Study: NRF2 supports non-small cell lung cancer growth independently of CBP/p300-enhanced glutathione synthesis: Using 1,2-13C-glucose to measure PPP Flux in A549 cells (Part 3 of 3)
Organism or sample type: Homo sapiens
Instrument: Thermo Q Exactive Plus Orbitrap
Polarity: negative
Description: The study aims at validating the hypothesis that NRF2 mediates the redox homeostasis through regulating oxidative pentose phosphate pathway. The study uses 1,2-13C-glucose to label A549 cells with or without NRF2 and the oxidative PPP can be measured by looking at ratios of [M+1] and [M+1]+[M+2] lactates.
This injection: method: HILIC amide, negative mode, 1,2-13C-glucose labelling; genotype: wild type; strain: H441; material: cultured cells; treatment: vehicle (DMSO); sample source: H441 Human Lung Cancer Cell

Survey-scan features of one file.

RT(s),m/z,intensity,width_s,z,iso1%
314,232.925,5.8e5,2,-,-
314,178.983,3.3e5,2,-,-
314,316.060,1.9e6,2,2,33
314,154.946,1.3e6,2,-,-
314,277.024,1.1e6,11,-,-
314,633.127,9.2e5,3,1,26
314,304.061,7.0e5,2,-,-
314,232.979,7.0e5,2,-,-
314,174.954,6.5e5,2,-,-
314,307.069,5.1e5,2,2,49
314,197.993,5.0e5,2,-,-
314,334.026,4.3e5,2,2,23
314,132.965,4.1e5,2,-,-
314,338.049,4.0e5,2,-,-
314,257.015,3.3e5,2,-,-
314,403.999,1.3e6,5,-,-
314,333.029,9.1e5,2,2,30
314,117.009,6.9e5,4,-,-
314,128.034,4.8e5,3,-,-
314,119.034,4.5e5,16,-,-
314,198.983,3.6e5,3,-,-
315,327.051,3.5e5,1,-,-
316,119.016,1.1e6,2,-,-
317,155.001,3.8e6,3,-,-
317,117.009,6.1e5,5,-,-
317,88.039,2.8e6,5,-,-
317,78.958,5.1e6,2,-,-
317,130.086,1.8e6,5,-,-
317,194.946,7.6e5,7,-,-
318,119.016,1.1e6,3,-,-
318,113.014,8.5e5,5,-,-
318,133.008,4.6e5,4,-,-
319,155.001,3.9e6,3,-,-
319,196.894,1.3e6,10,-,-
319,298.913,3.3e5,3,-,-
319,340.996,4.1e6,9,1,7
319,338.989,1.6e6,7,1,15
319,91.030,1.5e6,6,1,9
319,343.002,1.3e6,5,1,5
319,134.894,4.4e5,7,-,-
319,78.958,4.7e6,4,-,-
319,252.999,4.6e5,3,-,-
320,159.113,1.7e6,3,1,9
320,173.008,9.4e5,36,-,-
320,158.938,6.7e5,42,-,-
320,402.011,5.0e5,5,1,33
320,111.008,3.7e6,6,-,-
320,176.935,6.2e5,7,-,-
320,88.039,2.4e6,1,-,-
320,191.010,3.7e5,5,-,-
320,481.978,1.8e6,5,1,39
321,113.014,1.1e6,6,-,-
321,191.027,4.1e5,28,-,-
321,111.008,3.9e6,1,-,-
321,171.910,6.6e5,6,-,-
321,287.922,3.7e5,6,-,-
322,91.030,1.5e6,1,-,-
322,88.039,2.8e6,8,-,-
322,133.008,8.8e5,3,-,-
322,174.101,4.7e5,4,-,-
322,119.016,1.2e6,7,-,-
322,255.107,1.1e6,4,1,10
322,133.062,9.5e5,3,-,-
322,271.081,4.7e5,4,-,-
322,156.077,5.2e5,3,-,-
322,132.029,3.6e5,4,-,-
322,347.216,3.5e5,3,-,-
322,132.085,3.1e5,3,-,-
323,91.030,1.4e6,1,-,-
323,116.071,8.0e5,16,-,-
323,165.040,5.1e5,6,-,-
323,155.001,4.4e6,3,-,-
323,89.023,3.8e6,5,-,-
323,61.987,2.3e6,10,-,-
323,117.009,1.2e6,4,-,-
323,71.013,1.0e6,5,-,-
323,293.063,3.5e5,5,-,-
324,136.023,2.2e6,38,-,-
324,132.963,8.7e5,4,-,-
324,225.061,5.1e5,90,-,-
324,154.061,3.4e5,4,-,-
324,78.958,3.4e6,3,-,-
324,111.008,3.1e6,3,-,-
324,133.008,8.4e5,3,-,-
324,166.043,4.8e5,4,-,-
324,73.028,6.8e5,81,-,-
324,123.901,5.7e5,33,-,-
324,114.055,2.5e6,7,-,-
325,117.009,8.6e5,4,-,-
325,306.077,6.2e5,7,-,-
326,155.001,4.5e6,2,-,-
326,91.030,1.5e6,2,-,-
326,133.008,7.2e5,5,-,-
326,133.064,6.0e5,3,-,-
327,141.019,5.0e5,1,-,-
327,119.034,4.4e5,10,-,-
327,71.013,8.2e5,47,-,-
327,133.062,5.5e5,3,-,-
327,191.010,3.6e5,3,-,-
328,205.035,6.6e5,37,1,16
328,85.028,4.1e5,36,-,-
328,133.008,6.5e5,7,-,-
328,134.046,2.4e6,10,-,-
328,113.014,1.1e6,6,-,-
328,175.015,4.4e5,13,1,18
329,112.011,1.2e6,15,-,-
329,190.934,3.7e5,11,-,-
329,119.016,1.2e6,2,-,-
329,132.963,6.7e5,3,-,-
329,196.036,4.5e5,22,-,-
329,114.018,3.1e5,9,-,-
329,88.039,2.7e6,3,-,-
329,91.030,1.5e6,2,-,-
329,87.008,6.9e5,34,-,-
329,133.064,5.1e5,2,1,9
330,61.987,2.7e6,5,-,-
330,115.039,6.3e5,144,1,11
330,133.062,5.4e5,1,1,9
330,78.958,2.5e6,1,-,-
330,117.009,8.1e5,10,-,-
331,133.008,6.1e5,11,-,-
331,89.023,3.4e6,6,-,-
331,135.029,8.5e5,5,-,-
332,78.958,2.6e6,2,-,-
332,155.001,4.4e6,3,-,-
332,61.987,2.8e6,1,-,-
332,91.030,1.5e6,2,-,-
333,113.014,1.3e6,4,-,-
333,88.039,2.6e6,2,-,-
333,111.008,4.3e6,14,-,-
333,114.055,2.3e6,3,-,-
333,236.988,3.8e5,34,-,-
334,88.039,2.5e6,2,-,-
334,133.063,5.9e5,4,1,10
334,61.987,2.6e6,2,-,-
334,91.030,1.4e6,3,-,-
335,141.019,3.6e5,2,-,-
335,132.962,4.3e5,2,1,13
335,134.046,2.2e6,4,-,-
335,113.014,1.3e6,4,-,-
335,119.016,1.2e6,7,-,-
336,155.001,4.7e6,4,-,-
336,194.029,3.5e6,36,-,-
336,195.033,2.7e6,36,-,-
336,78.958,2.3e6,2,-,-
336,61.987,3.0e6,3,-,-
336,91.030,1.6e6,1,-,-
337,133.063,5.8e5,2,-,-
337,82.953,2.2e6,13,-,-
337,87.007,5.9e5,2,-,-
337,129.018,4.3e5,43,-,-
337,132.964,5.7e5,3,-,-
337,190.935,3.2e5,4,1,16
338,117.009,6.6e5,3,-,-
338,78.958,2.2e6,3,-,-
339,88.039,2.4e6,3,-,-
339,113.014,1.1e6,4,-,-
339,155.001,4.6e6,7,-,-
339,114.055,2.2e6,2,-,-
339,87.007,5.5e5,2,-,-
339,175.015,3.5e5,14,-,-
339,133.063,5.8e5,5,-,-
339,134.894,3.8e5,32,-,-
339,191.104,3.2e5,7,-,-
339,91.030,1.4e6,4,-,-
339,133.009,4.0e5,4,-,-
340,89.023,3.3e6,8,-,-
340,114.055,2.5e6,2,-,-
340,88.039,2.4e6,2,-,-
340,134.046,2.2e6,7,-,-
340,130.086,1.6e6,10,-,-
340,223.020,4.2e5,98,-,-
340,111.008,3.8e6,2,-,-
341,61.987,3.2e6,4,-,-
341,78.958,2.1e6,3,-,-
341,133.008,5.4e5,5,-,-
341,156.000,3.1e5,31,-,-
342,141.019,3.9e5,2,-,-
342,119.016,1.0e6,1,-,-
342,61.017,4.9e6,2,-,-
342,114.055,2.2e6,5,-,-
342,132.963,5.9e5,4,-,-
342,133.008,5.2e5,2,-,-
343,61.987,3.5e6,2,-,-
343,113.014,9.7e5,5,-,-
343,133.019,5.2e5,1,-,-
344,88.987,4.4e6,1,-,-
344,82.953,2.5e6,3,-,-
344,133.064,5.0e5,2,1,12
344,82.953,2.7e6,4,-,-
344,119.016,1.2e6,5,-,-
344,78.958,1.9e6,6,-,-
345,88.039,2.3e6,3,-,-
345,133.061,4.0e5,1,-,-
345,116.927,4.9e6,18,-,-
345,61.987,3.7e6,3,-,-
345,133.008,5.2e5,2,-,-
345,60.017,4.0e5,1,-,-
345,343.995,8.3e5,17,-,-
345,132.964,5.6e5,3,1,10
